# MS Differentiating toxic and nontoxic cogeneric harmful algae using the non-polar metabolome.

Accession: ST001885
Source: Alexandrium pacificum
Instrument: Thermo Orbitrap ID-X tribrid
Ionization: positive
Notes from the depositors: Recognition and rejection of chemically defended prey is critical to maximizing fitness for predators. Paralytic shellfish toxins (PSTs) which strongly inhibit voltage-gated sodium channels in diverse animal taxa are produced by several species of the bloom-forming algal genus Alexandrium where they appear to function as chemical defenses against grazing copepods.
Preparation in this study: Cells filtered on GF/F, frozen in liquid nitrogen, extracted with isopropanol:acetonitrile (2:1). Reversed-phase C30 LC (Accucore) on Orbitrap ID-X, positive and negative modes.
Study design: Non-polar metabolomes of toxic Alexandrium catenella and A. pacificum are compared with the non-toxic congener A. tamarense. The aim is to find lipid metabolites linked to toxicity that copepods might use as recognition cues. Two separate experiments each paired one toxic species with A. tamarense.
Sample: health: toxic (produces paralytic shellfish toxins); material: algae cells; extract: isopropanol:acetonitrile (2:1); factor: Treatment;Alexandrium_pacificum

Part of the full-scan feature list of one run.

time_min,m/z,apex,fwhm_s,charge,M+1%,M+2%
7.31,810.697,6.0e5,4,1,71,28
7.31,1069.805,6.0e5,3,-,-,-
7.32,888.766,1.5e6,13,1,67,-
7.32,864.765,1.2e6,7,-,-,-
7.32,1045.726,1.1e6,3,1,61,-
7.32,1110.848,1.0e6,3,1,84,36
7.32,952.739,1.0e6,4,1,78,-
7.32,1124.864,6.4e5,4,1,108,-
7.32,980.828,5.9e5,5,1,78,-
7.32,948.765,5.7e5,6,-,-,-
7.32,817.690,5.1e5,6,-,-,-
7.33,1402.968,1.1e6,4,1,122,53
7.33,1888.448,4.8e5,4,1,67,-
7.34,838.750,1.5e6,5,1,52,-
7.34,1303.364,1.3e6,4,1,92,100
7.34,784.718,9.7e5,4,1,58,-
7.34,895.679,8.3e5,5,-,-,-
7.34,843.705,7.9e5,5,1,53,-
7.34,1012.796,7.1e5,4,1,89,-
7.34,885.839,6.2e5,3,1,59,-
7.35,869.663,3.6e6,6,1,50,18
7.35,800.677,1.6e6,6,1,59,17
7.35,871.823,8.4e5,4,1,61,-
7.35,1812.416,8.1e5,4,-,-,-
7.35,1327.064,7.4e5,3,1,78,-
7.35,458.420,7.1e5,11,-,-,-
7.35,878.715,4.9e5,10,-,-,-
7.35,1712.385,4.6e5,9,-,-,-
7.36,1761.397,6.2e5,4,1,160,-
7.36,1786.400,5.1e5,3,-,-,-
7.36,748.661,4.8e5,9,-,-,-
7.37,943.758,2.5e6,5,1,41,-
7.37,893.743,1.2e6,4,-,-,-
7.37,815.695,1.0e6,3,-,-,-
7.37,750.661,4.6e5,5,1,64,-
7.38,876.708,3.3e6,4,1,63,-
7.38,1421.153,2.4e6,4,1,83,47
7.38,1473.185,2.0e6,4,1,93,65
7.38,492.405,1.9e6,33,-,-,-
7.38,479.392,1.4e6,28,-,-,-
7.38,972.765,8.9e5,4,1,72,-
7.38,724.645,6.2e5,3,1,45,-
7.38,971.790,6.0e5,6,-,-,-
7.38,844.739,5.6e5,3,-,-,-
7.38,1098.863,5.5e5,7,1,78,-
7.38,798.676,4.7e5,6,1,68,-
7.38,1561.216,4.6e5,2,1,85,-
7.39,872.770,3.9e6,3,1,52,19
7.39,942.755,2.5e6,4,-,-,-
7.39,793.632,2.5e6,3,1,74,21
7.39,1066.786,1.7e6,3,1,78,-
7.39,908.792,9.8e5,3,1,76,-
7.39,882.776,8.8e5,3,1,75,-
7.39,906.776,6.4e5,4,1,77,-
7.39,815.696,2.9e6,3,1,75,-
7.39,971.710,1.6e6,3,1,79,34
7.40,845.663,3.2e6,4,1,70,18
7.40,868.739,2.6e6,4,1,63,-
7.40,978.755,2.2e6,3,1,73,33
7.40,1036.833,2.1e6,8,1,68,27
7.40,994.777,1.5e6,3,-,-,-
7.40,1050.849,1.4e6,7,1,88,-
7.40,1405.122,9.8e5,5,1,103,53
7.40,868.721,7.3e5,9,-,-,-
7.40,846.718,7.1e5,3,1,61,-
7.41,1662.370,5.5e5,3,1,83,-
7.41,1718.351,5.4e5,6,1,152,95
7.42,1768.368,8.7e5,4,1,134,71
7.42,931.750,6.3e5,5,-,-,-
7.43,867.718,2.5e6,9,-,-,-
7.43,1713.396,1.3e6,4,1,105,61
7.43,1737.396,1.3e6,4,1,124,90
7.43,1818.384,9.1e5,3,-,-,-
7.43,1431.137,7.9e5,4,1,87,53
7.43,810.734,7.3e5,4,1,60,-
7.43,911.653,6.0e5,4,1,61,-
7.43,796.739,5.9e5,4,1,66,-
7.43,897.838,5.4e5,4,1,83,-
7.43,1742.353,4.9e5,5,1,100,-
7.44,1763.412,3.7e6,3,1,102,62
7.44,712.645,3.3e6,4,1,49,18
7.44,776.677,2.4e6,4,1,54,15
7.44,1813.428,2.3e6,3,1,111,81
7.44,946.786,2.1e6,4,1,49,-
7.44,969.774,1.8e6,5,1,35,-
7.44,1787.412,1.6e6,3,1,124,-
7.44,1377.383,9.4e5,4,1,104,101
7.44,782.724,8.8e5,5,1,65,-
7.44,1761.397,8.7e5,3,1,62,-
7.44,948.765,7.6e5,5,1,64,-
7.44,1863.444,6.7e5,3,1,128,-
7.44,956.792,6.7e5,7,-,-,-
7.44,846.755,6.1e5,5,-,-,-
7.44,913.796,5.9e5,5,-,-,-
7.44,933.774,4.9e5,4,-,-,-
7.44,958.843,4.8e5,12,-,-,-
7.45,1569.045,1.9e6,6,-,-,-
7.45,1837.429,1.3e6,2,1,89,74
7.45,968.772,1.2e6,4,-,-,-
7.45,897.774,1.0e6,4,-,-,-
7.45,997.805,8.4e5,3,-,-,-
7.45,1494.077,7.8e5,3,-,-,-
7.45,963.666,6.4e5,4,-,-,-
7.45,961.668,6.0e5,4,-,-,-
7.45,1488.203,5.4e5,6,-,-,-
7.45,1792.368,5.0e5,4,1,152,-
7.45,545.457,4.6e5,3,-,-,-
7.46,958.786,1.8e6,4,1,75,-
7.46,972.801,1.6e6,4,1,92,-
7.46,173.449,1.4e6,6,-,-,-
7.46,1819.387,1.1e6,3,1,41,-
7.46,896.770,1.1e6,6,-,-,-
7.46,957.795,7.5e5,6,-,-,-
7.46,996.802,7.4e5,4,-,-,-
7.47,1018.786,3.4e6,3,1,79,28
7.47,866.781,2.7e6,4,1,56,25
7.47,892.796,1.5e6,4,1,66,27
7.47,1840.445,1.2e6,4,-,-,-
7.47,936.860,7.1e5,4,-,-,-
7.47,895.737,5.5e5,6,-,-,-
7.47,1461.184,4.9e5,6,-,-,-
7.48,1567.038,3.6e6,5,1,88,-
7.49,898.786,2.2e6,4,1,70,-
7.49,1544.093,1.8e6,3,1,95,60
7.49,808.739,1.0e6,4,1,48,-
7.49,1570.047,9.2e5,4,-,-,-
7.49,810.698,7.1e5,3,-,-,-
7.49,811.701,6.5e5,2,-,-,-
7.49,792.687,6.0e5,5,1,66,-
7.49,750.661,4.9e5,3,1,36,-
7.50,786.734,2.7e6,3,1,48,16
7.50,1062.849,2.7e6,4,1,73,29
7.50,873.839,2.2e6,3,1,74,23
7.50,764.677,2.2e6,4,1,62,10
7.50,1076.864,1.9e6,3,1,64,36
7.50,887.854,1.8e6,3,1,59,-
7.50,819.648,1.5e6,4,1,65,22
7.50,940.797,1.2e6,3,1,74,-
7.50,950.803,1.0e6,4,1,50,-
7.50,1432.002,9.2e5,3,1,49,-
7.50,842.724,8.4e5,3,1,81,-
7.50,1106.838,7.5e5,6,1,85,-
7.50,834.755,6.4e5,3,-,-,-
7.50,1431.000,5.9e5,4,-,-,-
7.50,822.755,5.4e5,6,-,-,-
7.50,997.726,2.0e6,3,1,70,-
7.50,1021.805,8.8e5,3,-,-,-
7.50,1020.880,8.3e5,4,1,68,-
7.50,1020.802,7.5e5,3,-,-,-
7.50,1591.175,5.4e5,4,1,99,-
7.52,897.695,1.7e6,4,1,59,-
7.52,910.750,5.6e5,5,-,-,-
7.53,976.833,3.3e6,3,1,68,-
7.53,894.755,2.7e6,3,1,79,16
7.53,922.786,1.4e6,4,1,66,-
7.53,920.770,1.3e6,3,1,63,-
7.53,1797.403,7.5e5,3,1,45,-
7.53,975.878,6.4e5,4,-,-,-
7.53,908.771,4.9e5,7,1,62,-
7.54,1765.428,2.0e6,4,1,139,83
7.54,972.801,1.6e6,4,-,-,-
7.54,948.859,1.3e6,4,1,64,-
7.54,1770.384,7.6e5,3,1,121,95
7.54,937.669,5.9e5,3,1,91,-
7.54,845.722,5.7e5,6,-,-,-
7.55,1026.849,3.6e6,3,1,72,28
7.55,947.710,2.7e6,7,-,-,-
7.55,934.844,2.6e6,5,1,64,-
7.55,945.774,2.5e6,4,1,51,-
7.55,1444.062,2.3e6,4,1,99,48
7.55,1842.463,2.0e6,3,1,58,29
7.55,960.859,1.9e6,4,1,57,-
7.55,970.786,1.5e6,7,-,-,-
7.55,1791.442,1.2e6,3,1,121,93
7.55,1841.459,1.1e6,4,-,-,-
7.55,1821.402,7.5e5,3,1,99,28
7.55,1228.969,6.9e5,6,1,50,-
7.55,918.812,6.7e5,6,1,68,-
7.55,869.721,6.6e5,4,1,49,-
7.55,900.794,5.4e5,12,-,-,-
7.56,1815.444,2.4e6,3,1,117,87
7.56,1470.077,2.2e6,5,1,96,55
7.56,1044.801,1.7e6,4,1,68,33
7.56,1014.839,1.3e6,8,1,21,-
7.56,886.785,9.3e5,2,-,-,-
7.56,1452.403,9.2e5,4,1,89,80
7.56,1639.380,9.0e5,4,1,130,67
7.56,974.875,8.0e5,4,-,-,-
7.56,788.654,7.5e5,3,-,-,-
7.56,1292.405,4.6e5,4,-,-,-
7.57,1689.397,2.0e6,4,1,145,85
7.57,848.734,1.7e6,4,1,63,-
7.57,846.755,1.1e6,4,1,44,-
7.57,173.449,1.1e6,6,-,-,-
7.57,1694.353,1.0e6,4,1,99,77
7.57,832.739,6.8e5,4,1,54,-
7.57,1568.307,6.5e5,3,-,-,-
7.57,1451.402,6.1e5,4,-,-,-
7.57,839.753,5.3e5,3,-,-,-
7.57,1501.216,5.3e5,3,1,89,-
7.57,1720.367,5.0e5,7,-,-,-
7.57,495.441,4.7e5,3,-,-,-
7.58,818.724,3.7e6,4,1,54,14
7.58,980.770,1.6e6,4,1,76,15
7.58,1564.354,1.1e6,3,1,63,-
7.58,1618.321,1.0e6,3,1,101,-
7.58,1563.350,6.8e5,3,-,-,-
7.58,1714.401,6.3e5,3,1,168,-
7.58,892.797,5.8e5,5,-,-,-
7.59,884.770,3.8e6,4,1,78,-
7.59,1613.366,2.0e6,3,1,98,81
7.59,1663.382,1.4e6,3,1,123,85
7.59,1739.413,1.3e6,4,1,127,91
7.59,1745.372,7.2e5,6,1,78,-
7.59,1587.350,7.1e5,3,1,64,-
7.59,939.785,4.6e5,6,-,-,-
7.60,954.754,3.3e6,4,1,76,-
7.60,898.786,2.9e6,4,1,63,-
7.60,869.742,2.5e6,3,-,-,-
7.60,802.692,2.2e6,7,1,53,16
7.60,898.750,1.9e6,4,1,74,-
7.60,752.676,1.0e6,5,1,45,-
7.60,896.770,9.0e5,5,-,-,-
7.60,1668.336,8.9e5,3,1,83,85
7.60,1475.200,6.5e5,5,1,100,49
7.60,1637.366,6.5e5,3,1,89,-
7.60,861.637,5.8e5,2,-,-,-
7.60,812.734,5.2e5,7,1,58,-
7.60,882.755,4.9e5,3,-,-,-
7.61,1433.153,3.1e6,4,1,91,42
7.61,726.661,2.0e6,3,1,43,-
7.61,828.708,1.9e6,10,1,48,-
7.61,995.789,1.7e6,3,-,-,-
7.61,819.648,1.3e6,4,1,68,-
7.61,1108.854,8.3e5,6,1,72,-
7.61,1644.336,5.3e5,3,1,77,-
7.61,772.660,5.0e5,3,-,-,-
7.61,1559.112,4.7e5,2,-,-,-
7.61,1407.137,1.2e6,3,1,106,53
7.61,1520.093,9.5e5,4,1,95,57
7.61,1721.371,6.8e5,8,-,-,-
7.61,796.739,5.1e5,3,-,-,-
7.62,900.744,1.7e6,4,1,70,-
7.62,871.737,5.5e5,5,-,-,-
7.62,867.784,5.3e5,4,-,-,-
7.63,920.771,3.0e6,4,1,70,-
7.63,1459.169,1.1e6,4,1,107,61
7.63,1792.448,1.0e6,4,-,-,-
7.63,1742.431,9.1e5,7,-,-,-
7.63,934.787,6.2e5,4,1,55,-
7.63,369.352,5.4e5,3,-,-,-
7.63,1134.866,4.8e5,3,-,-,-
7.64,971.779,3.5e6,4,-,-,-
7.64,736.718,3.1e6,4,1,59,15
7.64,823.823,2.6e6,4,1,59,-
7.64,1053.868,2.4e6,3,-,-,-
7.64,1767.443,1.9e6,4,1,106,-
7.64,837.839,1.7e6,4,-,-,-
7.64,838.842,1.4e6,2,-,-,-
7.64,1515.231,1.3e6,4,1,115,45
7.64,948.801,1.3e6,3,1,62,-
7.64,1773.403,8.6e5,5,-,-,-
7.64,913.669,6.8e5,3,1,42,-
7.64,880.738,5.6e5,4,-,-,-
7.64,1797.403,4.6e5,4,-,-,-
7.65,1817.460,1.8e6,3,1,151,104
7.65,971.790,1.5e6,5,-,-,-
7.65,996.802,1.4e6,3,1,79,-
7.65,1844.478,1.4e6,3,-,-,-
7.65,1020.802,1.1e6,4,1,79,-
7.65,1867.476,9.5e5,3,1,146,101
7.65,1893.491,8.8e5,3,1,99,-
7.65,1822.415,6.7e5,3,1,100,-
7.66,1489.216,1.8e6,4,1,129,66
7.66,899.701,1.1e6,4,1,32,-
7.66,1455.032,8.7e5,4,1,94,41
7.67,878.724,1.7e6,4,-,-,-
7.67,1120.833,1.7e6,4,1,73,28
7.67,1496.093,1.6e6,4,1,100,49
7.67,1458.077,1.5e6,7,1,102,48
7.67,778.692,1.2e6,4,1,67,-
7.67,1747.387,6.1e5,6,-,-,-
7.68,1498.410,3.6e6,4,1,133,-
7.68,772.649,1.3e6,4,1,40,-
7.68,1484.093,1.2e6,3,1,90,62
7.68,1158.870,4.6e5,8,1,48,-
7.69,847.679,3.0e6,3,1,61,16
7.69,845.733,2.0e6,7,1,40,-
7.69,874.750,9.4e5,3,1,60,-
7.69,1525.421,6.1e5,3,1,146,-
7.70,788.749,1.1e6,6,1,45,-
7.70,1572.124,1.0e6,3,1,82,70
7.70,875.854,7.2e5,3,1,48,-
7.70,873.774,6.2e5,5,-,-,-
7.70,889.870,6.1e5,3,1,52,-
7.71,1433.015,3.0e6,3,1,109,55
7.71,1132.854,1.3e6,7,1,88,-
7.71,1693.425,9.8e5,8,1,94,71
7.71,1615.382,8.1e5,2,1,107,58
7.71,1038.885,8.0e5,3,1,81,-
7.71,1646.353,5.7e5,2,1,109,-
7.71,1722.384,4.9e5,2,1,137,90
7.72,896.771,2.9e6,4,1,77,-
7.72,1667.412,1.5e6,3,1,112,84
7.72,1743.444,1.4e6,4,1,123,78
7.72,890.781,1.2e6,6,1,63,-
7.72,766.708,1.2e6,6,-,-,-
7.72,1546.109,8.5e5,5,1,90,-
7.72,960.802,7.9e5,7,1,79,-
7.72,1774.414,7.6e5,6,1,100,66
7.72,875.701,6.7e5,3,-,-,-
7.72,1028.864,3.1e6,6,1,99,29
7.72,991.843,2.7e6,5,-,-,-
7.72,974.817,2.6e6,4,1,59,-
7.72,752.692,2.3e6,4,1,53,-
7.72,1717.428,2.1e6,4,1,124,89
7.72,804.708,2.0e6,4,1,48,-
7.72,880.739,1.8e6,8,-,-,-
7.72,1793.460,1.3e6,4,1,90,-
7.72,940.796,1.1e6,4,1,59,-
7.72,1824.431,1.1e6,5,1,133,62
7.72,682.613,9.9e5,3,-,-,-
7.72,864.766,9.8e5,3,-,-,-
7.72,573.488,8.8e5,6,-,-,-
7.72,798.719,8.7e5,4,-,-,-
7.72,973.805,7.8e5,6,-,-,-
7.73,902.760,3.1e6,5,1,79,-
7.73,947.778,1.4e6,4,-,-,-
7.73,949.726,1.2e6,7,-,-,-
7.73,1000.833,9.5e5,7,-,-,-
7.73,959.782,9.2e5,4,1,62,-
7.73,998.798,8.8e5,3,-,-,-
7.73,665.587,8.5e5,4,-,-,-
7.73,768.708,8.5e5,6,-,-,-
7.74,1845.491,2.3e6,4,1,140,88
7.74,1641.397,1.5e6,3,1,149,70
7.74,1874.445,8.9e5,4,1,119,-
7.74,1042.861,8.6e5,4,-,-,-
7.74,769.711,7.6e5,4,-,-,-
7.74,939.684,6.9e5,6,-,-,-
7.74,1901.466,6.6e5,4,-,-,-
7.74,369.352,5.8e5,3,-,-,-
7.75,1895.507,3.3e6,3,1,134,91
7.75,824.771,2.8e6,4,1,50,16
7.75,1945.522,2.6e6,3,1,88,70
7.75,173.449,1.8e6,5,-,-,-
7.75,1692.416,1.8e6,3,-,-,-
7.75,925.717,1.6e6,7,-,-,-
7.75,1022.817,1.2e6,4,1,81,-
7.75,1136.877,9.8e5,5,-,-,-
7.75,1591.382,7.6e5,3,1,95,-
7.75,1111.873,6.2e5,9,-,-,-
7.75,1850.878,4.7e5,6,-,-,-
7.75,992.845,4.7e5,6,-,-,-
7.76,854.724,2.5e6,10,1,61,27
7.76,1024.833,2.3e6,4,1,70,-
7.76,836.770,2.0e6,6,1,72,-
7.76,173.448,1.5e6,4,-,-,-
7.76,623.504,1.3e6,3,-,-,-
7.76,956.771,1.2e6,6,1,68,-
7.76,745.632,1.2e6,4,-,-,-
7.76,965.837,1.1e6,7,-,-,-
7.76,1924.461,6.6e5,3,1,101,71
7.77,894.812,1.2e6,5,1,65,-
7.77,850.786,1.1e6,7,1,60,-
7.77,964.833,1.1e6,6,-,-,-
7.77,1010.817,9.2e5,4,1,72,-
7.77,672.596,6.2e5,4,-,-,-
7.77,1009.797,6.1e5,4,1,94,-
7.77,1147.852,5.8e5,3,-,-,-
7.77,1146.848,5.0e5,4,-,-,-
7.77,767.711,4.7e5,8,-,-,-
7.78,1078.880,3.0e6,5,1,85,30
7.78,999.741,1.3e6,7,1,71,-
7.78,1446.077,1.0e6,6,1,83,-
7.78,1110.870,8.1e5,8,-,-,-
7.78,950.729,7.6e5,8,-,-,-
7.78,989.700,5.2e5,6,-,-,-
7.79,986.817,1.1e6,3,1,72,-
7.79,881.743,1.1e6,10,-,-,-
7.79,771.648,7.1e5,6,-,-,-
7.79,1139.825,7.1e5,4,1,56,-
7.79,955.843,6.3e5,2,-,-,-
7.79,698.666,5.3e5,3,-,-,-
7.80,1617.398,6.0e5,3,1,87,-
7.80,1644.508,5.7e5,3,1,57,-
7.80,762.734,5.2e5,3,1,45,-
7.81,876.802,3.8e6,4,1,67,20
7.81,1572.429,3.0e6,4,1,133,-
7.81,1498.109,1.4e6,5,1,104,55
7.81,1439.444,5.5e5,3,1,75,49
7.82,847.679,3.3e6,4,1,57,11
7.82,926.817,3.1e6,5,1,75,28
7.82,820.739,1.5e6,3,1,71,-
7.82,768.699,1.1e6,8,-,-,-
7.82,871.759,9.5e5,4,1,39,-
7.82,1748.399,5.1e5,2,-,-,-
7.83,797.663,3.0e6,4,1,46,18
7.83,1160.885,2.1e6,9,1,87,29
7.83,1046.817,7.7e5,7,1,83,-
